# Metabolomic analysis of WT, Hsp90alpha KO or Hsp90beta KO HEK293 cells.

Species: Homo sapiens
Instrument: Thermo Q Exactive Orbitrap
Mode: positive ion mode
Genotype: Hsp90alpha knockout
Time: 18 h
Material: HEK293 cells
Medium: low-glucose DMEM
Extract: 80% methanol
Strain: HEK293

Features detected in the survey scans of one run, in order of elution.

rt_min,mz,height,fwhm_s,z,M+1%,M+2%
9.94,263.010,9.4e4,6,-,-,-
9.94,250.067,8.6e4,8,-,-,-
9.94,335.094,8.5e4,7,-,-,-
9.94,170.096,7.8e4,14,-,-,-
9.94,125.107,6.2e4,6,-,-,-
9.94,135.055,6.1e4,11,-,-,-
9.94,158.077,6.0e4,11,-,-,-
9.94,298.020,5.8e4,7,-,-,-
9.94,175.119,5.7e4,18,-,-,-
9.94,126.066,5.6e4,7,-,-,-
9.94,139.018,5.2e4,5,-,-,-
9.94,113.071,4.9e4,13,-,-,-
9.94,195.122,3.1e4,10,-,-,-
9.94,285.013,3.0e4,6,-,-,-
9.96,304.100,2.2e5,8,-,-,-
9.96,328.105,1.3e5,13,-,-,-
9.96,173.021,1.1e5,10,-,-,-
9.96,163.071,1.0e5,7,-,-,-
9.96,189.123,1.0e5,12,-,-,-
9.96,385.128,7.9e4,24,-,-,-
9.96,366.013,7.8e4,5,-,-,-
9.96,321.016,7.1e4,7,-,-,-
9.96,230.027,6.9e4,5,-,-,-
9.96,152.071,6.1e4,10,-,-,-
9.96,666.131,6.0e4,7,-,-,-
9.96,214.091,5.7e4,8,-,-,-
9.96,126.127,5.4e4,10,-,-,-
9.96,156.091,5.2e4,10,-,-,-
9.96,90.357,5.2e4,7,-,-,-
9.96,246.181,5.2e4,10,-,-,-
9.96,279.101,4.9e4,10,-,-,-
9.96,97.039,4.8e4,17,-,-,-
9.98,169.986,2.9e5,10,-,-,-
9.98,310.120,2.3e5,10,-,-,-
9.98,366.043,1.5e5,6,-,-,-
9.98,257.023,1.4e5,7,-,-,-
9.98,116.107,1.1e5,21,-,-,-
9.98,200.023,6.2e4,13,-,-,-
9.98,128.143,6.2e4,11,-,-,-
9.98,128.082,5.6e4,8,-,-,-
